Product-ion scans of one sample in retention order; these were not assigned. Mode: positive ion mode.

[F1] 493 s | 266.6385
184.074:100 162.947:90 136.931:67 104.106:65 118.922:53 180.956:44 192.955:40 198.968:38 112.992:32 124.999:32 166.063:28 210.967:26 135.924:22 154.943:21 139.031:19 97.965:17 185.074:17 131.000:14 98.982:14 176.962:14 163.015:13 228.985:12

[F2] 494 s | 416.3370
416.337:100 144.101:20 339.254:13 237.226:10 313.201:10 141.097:9 145.050:9 334.075:9 244.943:8 279.954:8 178.166:8 274.002:8 104.110:8 144.903:8 317.250:8 349.048:8 349.108:8 107.082:7 357.258:7 120.094:7 255.157:7 254.939:7

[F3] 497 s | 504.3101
445.231:100 104.109:40 299.257:31 504.309:28 446.233:18 447.243:18 146.982:17 301.264:14 424.729:11 300.264:11 401.203:10 380.083:9 233.052:9 398.836:9 352.664:9 243.236:9 341.420:9 368.131:8 176.994:8 184.107:8 119.050:8 195.053:8

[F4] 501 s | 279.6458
184.072:100 240.098:84 162.945:83 124.999:69 181.026:58 166.063:50 136.930:46 104.107:44 118.920:41 112.991:31 180.955:29 210.966:28 185.074:26 154.944:25 131.008:24 98.983:22 216.981:22 198.966:20 255.002:18 192.959:18 240.033:17 174.932:17

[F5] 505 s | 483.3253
184.073:100 104.106:17 125.002:16 339.282:14 186.080:10 299.260:10 483.323:9 185.078:8 311.254:7 312.247:7 464.315:7 372.090:6 314.061:6 344.903:6 119.056:5 429.834:5 481.336:5 283.978:5 291.211:5 351.402:5 240.096:5 377.921:5

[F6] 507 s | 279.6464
184.072:100 112.991:43 136.932:43 162.946:42 104.107:35 118.920:30 192.955:30 180.957:29 124.999:26 154.941:24 166.063:12 210.967:12 139.030:9 163.953:9 185.075:8 198.967:7 135.925:7 236.985:6 130.026:6 240.028:6 163.015:5 181.029:5

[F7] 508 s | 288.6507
136.931:100 184.072:95 210.966:77 154.940:73 192.956:47 118.922:40 255.997:38 252.955:36 214.943:31 124.998:27 228.978:24 196.933:24 256.027:23 240.100:22 166.993:22 162.944:21 258.016:21 154.999:20 197.113:20 166.060:20 199.938:19 154.976:19

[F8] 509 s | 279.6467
184.073:100 162.947:46 136.931:43 104.108:39 112.991:38 118.919:33 124.999:30 154.940:29 180.958:27 210.966:21 192.955:18 198.967:17 181.963:15 166.062:13 228.977:11 185.079:9 208.003:9 130.999:9 240.032:9 163.016:8 163.952:8 139.031:8

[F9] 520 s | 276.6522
184.073:100 162.947:35 112.992:33 104.108:32 136.931:24 180.958:20 210.966:18 192.957:16 170.912:14 198.970:14 125.003:13 118.924:12 256.001:12 269.975:11 240.030:11 154.939:11 158.043:10 159.056:9 216.984:9 147.045:9 98.981:9 103.060:9

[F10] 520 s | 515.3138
459.249:100 104.108:39 313.273:23 146.982:16 478.328:13 460.250:9 184.073:6 515.312:6 162.947:5 485.777:5 180.957:4 479.333:4 449.199:3 240.099:3 314.277:3 478.261:3 467.213:2 415.221:2 203.046:2 431.189:2 486.278:2 419.185:2

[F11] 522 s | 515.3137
459.248:100 104.107:47 313.273:25 146.982:17 478.328:14 460.253:10 515.313:7 184.073:7 162.946:6 240.098:5 479.332:4 485.774:4 314.277:4 486.278:4 449.196:4 478.259:3 180.958:3 105.110:3 415.222:3 198.968:2 475.213:2 431.185:2

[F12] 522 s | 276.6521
184.074:100 136.930:34 180.959:33 112.992:30 124.998:24 118.920:21 154.945:16 198.969:16 104.109:15 236.986:15 162.947:13 212.971:12 149.031:12 185.073:12 182.983:11 192.955:11 210.970:11 163.010:11 140.033:10 135.924:10 247.001:10 199.982:9

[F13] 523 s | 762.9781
104.108:100 459.247:45 515.312:42 518.320:42 184.073:33 478.327:24 515.814:21 496.339:21 762.980:18 313.271:14 485.775:13 519.326:12 516.314:9 105.111:8 497.340:7 486.280:7 534.291:7 460.249:6 359.180:6 479.331:6 449.197:5 240.101:5

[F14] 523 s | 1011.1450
518.322:100 459.248:36 104.107:27 519.324:22 460.250:6 496.339:5 515.313:4 1011.150:4 510.353:3 763.481:3 762.980:2 520.331:2 515.816:2 497.344:2 105.111:2 763.984:2 478.327:1 184.074:1 926.523:1 511.357:1

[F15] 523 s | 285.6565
184.073:100 136.931:68 112.991:64 162.948:45 192.956:33 104.107:32 180.957:27 118.920:27 210.967:27 125.000:23 166.064:18 154.940:18 198.967:16 228.977:15 172.954:12 131.000:11 254.992:11 135.923:10 163.020:9 236.981:8 130.030:8 240.096:7

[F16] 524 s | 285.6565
184.073:100 162.946:50 136.930:47 104.107:40 180.957:40 112.991:38 210.967:25 118.920:25 154.942:24 192.957:24 125.000:17 228.980:13 198.967:13 254.995:12 166.062:11 172.947:11 181.964:10 240.034:9 185.076:9 163.013:8 224.100:8 131.002:7

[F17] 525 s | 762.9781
104.107:100 459.246:54 518.324:44 515.312:37 184.072:24 496.334:18 762.983:17 515.818:15 519.320:12 478.325:11 516.318:10 486.279:10 497.343:10 485.769:9 510.359:9 313.273:9 460.249:8 478.260:7 105.111:7 534.287:7 555.181:6 146.981:6

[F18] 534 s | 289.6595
184.074:100 136.931:78 124.997:52 192.957:49 104.107:43 112.990:41 180.957:38 166.065:29 240.099:27 158.039:25 181.024:25 252.956:23 162.947:22 196.928:22 256.025:21 210.967:21 246.950:21 256.000:20 237.990:20 170.914:20 172.951:17 198.966:17

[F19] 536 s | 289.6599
184.073:100 136.930:47 104.107:35 125.000:33 256.007:32 199.937:31 240.100:28 112.992:26 198.966:26 180.957:25 192.955:25 196.928:25 237.989:25 170.914:24 269.004:21 166.065:18 138.960:17 140.983:17 254.961:17 131.002:17 154.942:17 223.995:17

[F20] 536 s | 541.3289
485.263:100 104.107:37 339.288:20 146.981:17 504.343:11 486.263:10 184.072:8 541.329:7 475.211:6 505.345:4 441.233:4 240.101:3 124.999:3 321.208:3 457.202:3 339.216:3 511.789:2 162.946:2 476.207:2 445.272:2 340.290:2 181.024:2

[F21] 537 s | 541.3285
485.263:100 104.107:27 339.290:20 146.981:19 486.265:9 504.344:9 184.072:7 541.328:4 475.214:4 441.236:3 162.943:3 240.099:2 476.218:2 504.273:2 105.110:2 180.955:2 457.201:2 511.786:2 483.246:2 203.046:2 505.352:2 340.289:2

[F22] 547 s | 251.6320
136.931:100 118.920:62 154.943:31 211.976:12 172.949:10 176.965:10 175.951:9 219.012:9 102.924:9 174.949:9 119.927:7 129.991:7 230.998:6 193.963:6 190.964:6 192.956:6 221.046:6 137.945:6 183.937:6 183.104:5 210.978:5 176.941:5

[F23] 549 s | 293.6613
184.072:100 136.931:61 125.000:32 112.991:31 162.945:27 154.942:22 180.955:21 228.985:17 118.921:16 104.106:16 95.084:14 166.063:13 105.987:11 198.965:11 139.029:10 140.026:10 165.120:10 240.099:10 257.146:10 156.976:10 181.026:9 212.994:9

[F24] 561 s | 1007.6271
482.323:100 341.305:81 483.326:29 342.308:27 464.312:24 184.073:19 524.368:11 421.270:9 310.309:9 526.306:8 525.369:7 155.011:6 465.318:6 508.304:5 216.062:5 484.329:4 522.356:4 198.052:3 343.312:3 422.272:3 466.325:3 106.050:2

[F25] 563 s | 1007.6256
524.370:100 482.323:93 341.304:79 525.371:33 464.310:27 483.325:22 184.073:22 342.307:19 421.273:10 526.308:10 216.061:8 310.308:7 526.375:7 104.107:7 506.358:6 465.318:5 940.536:4 267.271:3 343.311:3 508.303:3 504.308:3 484.326:3

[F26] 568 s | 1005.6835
524.369:100 525.374:28 184.073:20 341.303:19 482.322:16 526.376:7 506.356:7 104.106:7 483.328:4 464.312:3 546.355:3 507.359:3 310.308:2 465.318:2 487.289:2 105.111:2 342.305:1 524.468:1 421.268:1 525.450:1 527.373:1 258.104:1

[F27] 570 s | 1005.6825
524.369:100 525.370:28 482.321:25 184.073:23 341.305:14 104.107:12 526.379:10 464.318:7 483.324:7 506.368:7 526.301:5 546.347:4 421.272:4 310.304:4 808.609:4 185.074:3 547.348:3 342.302:3 354.309:3 308.303:3 244.096:3 861.320:3

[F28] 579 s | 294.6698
136.931:100 154.943:52 118.921:34 184.074:30 112.990:27 172.956:26 162.947:23 193.963:20 175.952:16 180.958:16 104.108:16 192.957:15 210.969:13 166.058:13 190.963:13 102.928:13 176.959:12 174.948:10 124.999:10 214.914:10 213.117:9 166.040:8

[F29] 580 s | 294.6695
136.931:100 118.921:32 184.072:29 154.942:25 112.991:22 192.957:19 180.955:16 210.969:15 172.949:15 104.109:12 162.946:11 163.015:10 174.949:9 131.002:9 148.044:8 144.046:7 124.998:6 113.997:6 166.133:6 171.011:6 246.987:6 98.965:6

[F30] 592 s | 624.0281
622.030:100 540.007:12 477.991:6 624.034:5 558.012:4 475.993:3 455.989:2 393.967:2 413.973:2 540.997:2 415.970:2 331.958:2 184.076:2 292.916:2 352.946:2 416.966:2 351.961:2 353.957:1 311.943:1 395.963:1 498.343:1 329.954:1

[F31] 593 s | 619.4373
540.004:100 619.439:67 477.990:56 558.015:50 393.968:30 331.956:29 475.991:24 413.978:24 455.986:22 457.981:21 290.927:17 269.934:17 184.073:17 415.969:17 541.011:16 291.940:16 274.928:14 351.959:11 332.941:11 309.955:10 268.984:10 247.932:10

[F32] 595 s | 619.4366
540.005:100 619.436:48 477.987:38 558.020:30 413.977:26 393.969:23 455.988:23 475.996:18 331.954:15 351.960:12 289.939:12 353.951:11 457.973:11 478.983:9 288.938:8 287.948:8 415.968:7 395.952:7 248.921:7 290.928:7 484.669:7 411.988:7

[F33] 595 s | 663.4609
663.462:100 408.701:16 350.421:15 501.992:14 476.054:14 522.076:14 437.317:13 530.628:13 491.122:12 340.743:12 660.364:12 123.076:12 625.915:12 307.684:11 631.274:11 350.939:11 267.267:11 471.005:11 536.015:11 184.073:11 274.098:11 284.152:11

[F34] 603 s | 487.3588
487.360:100 445.270:12 313.270:10 427.251:9 467.238:8 339.275:7 271.960:7 200.232:7 319.057:7 192.900:7 375.018:7 377.914:7 449.209:7 316.011:7 342.299:7 253.034:7 317.119:7 343.888:7 359.175:7 205.953:7 320.926:7 364.099:7

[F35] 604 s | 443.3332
443.330:100 321.216:21 266.182:15 275.087:15 338.212:14 243.923:14 217.049:14 147.045:13 441.308:13 206.130:13 230.927:13 261.991:13 355.071:13 416.935:13 321.990:13 238.833:12 273.094:12 343.006:12 309.177:12 313.042:12 430.961:12 162.858:12

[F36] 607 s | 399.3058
399.306:100 339.220:19 131.010:15 319.195:15 337.203:13 321.206:12 335.082:12 367.021:11 248.921:10 272.979:10 314.204:10 270.905:10 279.954:10 163.944:9 311.376:9 133.958:9 273.032:9 283.194:9 129.126:9 267.157:9 291.163:9 341.916:9

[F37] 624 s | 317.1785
317.177:100 131.080:23 227.093:19 136.933:19 261.115:13 184.071:13 191.074:13 248.099:13 216.059:11 222.095:10 127.054:9 208.934:9 245.104:9 267.144:9 309.191:9 250.119:9 165.029:9 273.122:9 96.018:9 109.098:9 207.106:9 314.029:9

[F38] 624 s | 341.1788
341.179:100 317.177:37 223.064:26 251.095:20 215.058:19 119.020:18 104.995:16 318.184:16 166.025:15 303.188:15 302.202:14 316.064:14 110.981:14 283.090:13 193.015:12 210.049:12 185.057:12 299.174:12 335.186:12 131.018:12 148.005:12 135.021:11

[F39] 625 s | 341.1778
341.178:100 317.176:36 95.083:20 205.052:18 335.195:16 159.118:15 339.169:15 105.000:15 318.181:13 271.131:13 321.162:13 301.201:13 224.056:12 175.041:12 195.074:12 159.088:12 223.059:12 245.111:12 141.050:12 177.021:11 317.225:11 110.972:11

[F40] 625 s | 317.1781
317.177:100 125.003:16 171.033:14 110.972:13 128.985:12 159.107:11 131.089:11 227.096:10 167.055:10 203.078:9 119.015:9 95.090:9 69.082:9 91.052:9 135.057:9 222.077:8 140.014:8 171.123:8 193.952:8 137.077:8 175.037:8 230.933:8

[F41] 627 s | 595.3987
317.178:100 335.188:68 318.181:18 336.188:14 184.073:13 341.178:13 301.207:10 185.079:10 396.816:9 552.091:9 501.131:9 459.223:9 342.193:8 158.063:8 235.016:7 388.926:7 360.028:7 274.091:7 413.977:7 503.148:7 203.109:7 225.118:6

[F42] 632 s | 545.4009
545.398:100 341.294:21 461.267:15 419.870:13 208.001:13 349.186:12 179.948:12 361.089:12 524.750:11 104.113:11 208.101:11 292.938:11 323.080:11 399.146:11 290.088:11 120.968:10 141.003:10 471.100:10 132.090:10 422.067:10 471.208:10 299.832:10

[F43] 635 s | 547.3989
311.188:100 293.178:72 329.203:51 312.193:18 294.183:12 313.192:10 341.300:9 330.206:8 461.265:8 487.276:8 471.136:6 309.181:6 319.199:6 331.209:4 409.376:4 376.178:4 488.284:4 545.403:4 207.966:4 331.059:4 462.269:4 342.306:4

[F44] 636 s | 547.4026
311.188:100 293.179:76 329.200:38 312.192:17 545.399:15 313.190:13 294.181:12 461.271:10 207.995:8 330.204:7 443.249:6 378.372:6 477.228:6 537.247:5 409.366:5 502.332:5 104.105:5 420.319:5 199.099:5 226.908:5 253.920:4 376.916:4

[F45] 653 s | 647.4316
367.193:100 343.193:36 368.197:23 361.205:7 369.199:6 385.207:6 344.197:5 345.193:3 629.446:3 327.216:2 362.210:2 328.219:2 341.179:2 386.203:2 351.211:1 173.131:1 375.187:1 183.037:1 363.211:1 345.155:1 370.199:1 630.444:1

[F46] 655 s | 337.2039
337.205:100 319.192:48 130.998:42 170.997:35 167.014:22 151.007:21 320.191:20 169.013:20 200.998:19 152.998:18 211.025:14 132.993:14 184.984:14 174.990:13 199.001:13 110.973:13 112.996:13 186.991:13 203.017:12 227.020:12 128.989:12 157.010:12

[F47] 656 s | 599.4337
337.204:100 319.193:80 543.340:51 338.208:29 320.197:19 104.107:14 146.981:12 355.213:12 544.347:9 397.365:7 339.205:6 541.323:4 303.214:4 356.219:4 321.222:3 542.318:2 341.302:2 499.318:2 398.371:2 309.690:2 322.221:2 319.134:2

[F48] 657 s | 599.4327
337.204:100 319.194:75 543.340:50 338.208:24 320.197:17 146.983:12 544.343:11 355.215:8 104.108:8 397.368:6 339.208:5 318.702:3 356.217:2 321.206:2 341.194:2 342.302:2 398.364:1 320.128:1 317.176:1 304.212:1 541.344:1 303.220:1

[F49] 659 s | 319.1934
319.193:100 169.101:13 196.072:10 263.129:9 110.975:9 147.120:9 119.085:8 263.231:7 151.111:7 189.159:6 235.156:6 195.112:6 260.148:6 257.133:6 294.149:6 124.992:6 135.930:6 151.140:5 263.174:5 298.032:5 133.102:5 262.129:5

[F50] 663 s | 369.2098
369.210:100 367.194:44 319.194:16 210.051:14 233.087:13 193.052:12 339.202:12 341.196:12 321.198:12 319.228:11 194.062:11 327.206:11 337.207:11 206.090:10 161.143:10 323.178:10 353.023:9 110.037:9 209.084:9 320.179:9 105.069:9 169.067:9

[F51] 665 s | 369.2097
369.210:100 110.976:18 367.194:14 199.066:12 233.085:9 211.065:8 98.977:7 128.986:7 343.188:7 323.194:7 181.055:7 140.012:6 265.112:6 269.101:6 221.081:6 251.091:6 282.113:6 119.018:5 161.027:5 185.079:5 203.047:5 243.104:5

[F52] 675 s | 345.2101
345.209:100 331.221:11 167.104:10 221.087:10 255.118:9 98.971:9 149.009:9 323.219:8 324.161:8 200.131:8 194.143:8 147.002:8 173.140:8 121.111:8 132.103:8 111.971:8 244.072:8 125.072:7 241.080:7 205.188:7 225.115:7 240.096:7

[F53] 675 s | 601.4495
345.210:100 363.220:29 346.212:21 543.343:12 364.225:10 343.193:8 104.107:5 146.984:5 397.363:4 344.195:4 544.343:3 337.208:3 149.128:3 365.230:3 325.211:3 333.246:3 321.232:3 109.102:3 329.218:2 343.239:2 553.841:2 349.201:2

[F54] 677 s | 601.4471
345.209:100 363.220:44 346.214:24 343.195:17 364.225:10 543.342:8 544.343:6 301.211:4 344.197:4 365.224:4 337.205:4 347.210:3 146.981:3 341.298:3 339.227:3 361.204:3 319.198:2 534.289:2 184.069:2 363.040:2 397.361:2 446.274:2

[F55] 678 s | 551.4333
295.194:100 313.205:99 331.216:94 478.343:38 296.194:37 411.377:31 257.251:31 377.395:29 349.218:28 394.408:26 376.395:23 395.406:22 549.409:20 315.203:20 321.204:19 343.190:19 369.331:17 219.200:16 263.096:16 332.217:16 506.360:16 504.335:15

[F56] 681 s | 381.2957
313.204:100 331.212:96 295.195:78 296.195:34 360.246:31 345.201:28 332.215:25 297.224:21 342.243:18 333.217:17 187.071:17 314.207:15 195.056:14 293.165:14 299.223:13 149.135:13 279.156:13 381.297:12 334.258:12 321.227:12 335.211:12 161.052:11

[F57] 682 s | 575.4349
337.203:100 319.193:84 313.200:26 338.210:26 345.223:21 320.194:21 371.223:16 506.366:16 317.119:15 471.273:15 225.142:14 196.072:13 355.214:13 256.993:13 251.175:12 290.210:12 484.197:12 318.702:12 529.305:12 573.437:12 109.099:12 239.236:12

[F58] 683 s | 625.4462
622.028:100 623.029:39 345.212:28 369.208:26 367.195:22 346.217:17 343.199:17 363.222:13 540.003:13 558.009:10 476.001:10 371.242:9 541.007:9 333.946:9 368.203:9 456.004:9 477.993:8 370.216:7 413.971:7 307.258:7 289.255:6 478.984:6

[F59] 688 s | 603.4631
339.219:100 321.210:66 357.231:43 340.223:25 319.193:24 337.202:21 322.212:20 543.341:10 341.227:6 358.231:6 323.218:5 325.219:5 338.206:5 355.215:4 320.200:4 544.352:4 339.167:4 184.070:4 428.242:3 240.093:3 342.253:3 247.246:3

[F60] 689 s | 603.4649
339.220:100 321.209:54 357.231:25 340.223:17 322.211:12 319.193:9 337.204:7 358.235:5 359.235:3 341.225:3 543.345:3 343.211:3 320.195:3 338.209:2 323.212:2 184.074:2 363.227:2 325.208:2 544.347:1 345.217:1 355.222:1 339.325:1

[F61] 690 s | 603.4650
339.220:100 321.210:58 357.230:21 340.224:19 322.212:12 337.203:10 358.236:7 319.192:6 341.227:4 543.335:3 323.212:3 325.207:2 338.210:2 359.232:2 320.195:2 305.235:2 184.068:1 104.107:1 265.958:1 342.226:1

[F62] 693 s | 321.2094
321.208:100 139.112:32 149.134:29 191.176:23 211.139:22 109.099:22 135.116:21 91.054:19 265.249:17 319.188:16 110.978:16 128.984:16 97.097:14 215.109:13 241.143:13 179.039:13 163.150:12 319.234:12 171.144:12 195.067:12 178.113:12 137.032:11

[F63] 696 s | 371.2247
371.225:100 321.206:18 310.221:15 340.206:14 110.981:14 317.183:13 184.072:12 175.086:12 195.067:12 331.961:12 228.132:12 287.956:12 330.223:12 188.997:12 223.101:11 327.228:11 157.029:11 263.103:11 307.238:11 225.085:11 344.208:11 176.039:11

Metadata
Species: Mus musculus
Instrument: maXis
Preparation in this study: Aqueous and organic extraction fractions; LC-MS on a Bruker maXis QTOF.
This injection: extract: aqueous
Study: Mouse dataset
Keywords: Mouse
Repository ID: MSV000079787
